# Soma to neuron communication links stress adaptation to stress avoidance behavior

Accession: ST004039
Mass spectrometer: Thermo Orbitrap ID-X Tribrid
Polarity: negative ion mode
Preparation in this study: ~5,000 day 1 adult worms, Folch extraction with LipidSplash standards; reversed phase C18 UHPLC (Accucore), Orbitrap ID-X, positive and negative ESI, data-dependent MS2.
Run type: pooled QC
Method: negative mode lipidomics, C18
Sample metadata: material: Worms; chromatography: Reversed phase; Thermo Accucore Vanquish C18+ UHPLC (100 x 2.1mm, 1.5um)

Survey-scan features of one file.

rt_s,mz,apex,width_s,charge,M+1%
237,341.1236,6.1e4,20,-,-
237,285.9997,6.0e4,14,-,-
237,532.2128,5.8e4,12,-,-
237,649.1118,5.6e4,21,-,-
237,537.4158,5.3e4,15,-,-
239,313.0783,2.9e5,8,-,-
239,511.4363,1.2e5,35,-,-
239,327.2903,1.2e5,8,-,-
239,297.0471,9.3e4,6,-,-
239,674.4032,9.2e4,14,-,-
239,399.1656,7.9e4,23,-,-
239,469.3167,7.1e4,15,-,-
239,876.4865,6.5e4,14,-,-
239,916.5545,4.8e4,9,-,-
239,441.2855,4.8e4,14,-,-
240,461.3116,3.9e5,9,1,28
240,506.3247,3.7e5,5,-,-
240,463.3274,2.8e5,6,-,-
240,501.1285,2.2e5,17,1,30
240,491.3373,2.0e5,6,-,-
240,335.2201,1.7e5,6,-,-
240,395.3526,1.4e5,62,-,-
240,630.3774,1.1e5,14,-,-
240,718.4296,1.1e5,14,-,-
240,535.4364,7.5e4,32,-,-
240,736.4402,6.1e4,17,-,-
240,884.5278,5.9e4,24,-,-
240,347.2072,5.9e4,23,-,-
240,581.4783,5.7e4,35,-,-
240,890.5389,5.4e4,15,-,-
242,522.3197,2.2e5,6,-,-
242,561.0953,1.5e5,9,-,-
242,680.4124,8.9e4,9,-,-
243,435.1512,3.2e5,9,-,-
243,608.3930,2.5e5,11,1,41
243,910.5439,1.6e5,26,1,55
243,872.5279,7.5e4,40,-,-
243,952.5528,6.7e4,20,-,-
243,299.0263,6.3e4,18,-,-
243,878.5177,5.9e4,12,-,-
243,387.2748,5.7e4,61,-,-
243,898.5437,5.6e4,20,-,-
243,515.3221,5.1e4,20,-,-
243,846.5120,4.7e4,17,-,-
245,666.3984,2.2e5,6,-,-
245,402.3221,2.2e5,6,-,-
245,359.1531,2.2e5,9,-,-
245,455.3162,1.7e5,6,-,-
245,784.4761,1.2e5,14,-,-
245,342.3009,1.2e5,6,-,-
245,477.3218,1.2e5,6,-,-
245,259.2430,1.1e5,11,-,-
245,583.1889,9.6e4,11,-,-
245,772.4759,8.9e4,26,-,-
245,660.3878,8.2e4,23,-,-
245,564.3307,8.1e4,6,-,-
245,519.2444,7.1e4,65,-,-
245,915.5421,6.5e4,24,-,-
245,255.2412,6.3e4,20,-,-
245,593.4782,5.4e4,35,-,-
246,452.3144,3.4e5,6,-,-
246,429.3217,1.6e5,8,-,-
246,425.3632,1.4e5,61,-,-
246,291.0907,1.2e5,9,-,-
246,930.5685,1.0e5,46,-,-
246,734.4606,9.7e4,14,-,-
246,541.3741,7.7e4,15,-,-
246,413.2540,6.5e4,58,-,-
246,457.1874,6.4e4,8,-,-
246,565.2863,5.8e4,8,-,-
246,457.3167,5.8e4,55,-,-
246,346.1585,5.6e4,6,-,-
246,418.2160,5.0e4,9,-,-
248,313.2747,3.2e5,9,-,-
248,562.3122,2.3e5,5,-,-
248,569.3689,8.6e4,15,-,-
248,559.3502,8.3e4,11,-,-
248,426.2316,7.3e4,9,-,-
248,390.3123,6.8e4,65,-,-
248,301.0927,6.7e4,15,-,-
248,418.3171,4.8e4,8,-,-
249,758.4602,1.2e5,20,-,-
249,457.2956,1.2e5,11,-,-
249,752.4707,1.0e5,6,-,-
249,786.4917,7.5e4,8,-,-
249,409.3683,7.2e4,56,-,-
249,465.3945,6.9e4,59,-,-
249,487.2908,6.0e4,27,-,-
249,455.2283,4.9e4,12,-,-
251,916.5323,4.7e5,11,1,63
251,506.3247,3.2e5,9,-,-
251,569.1367,2.1e5,21,1,43
251,900.5381,9.3e4,9,-,-
251,545.3693,8.4e4,12,-,-
251,802.4864,7.1e4,35,-,-
251,587.1475,6.0e4,27,-,-
251,495.4415,4.8e4,14,-,-
252,279.2225,2.4e5,6,-,-
252,372.3115,1.5e5,8,-,-
252,323.2201,1.4e5,9,-,-
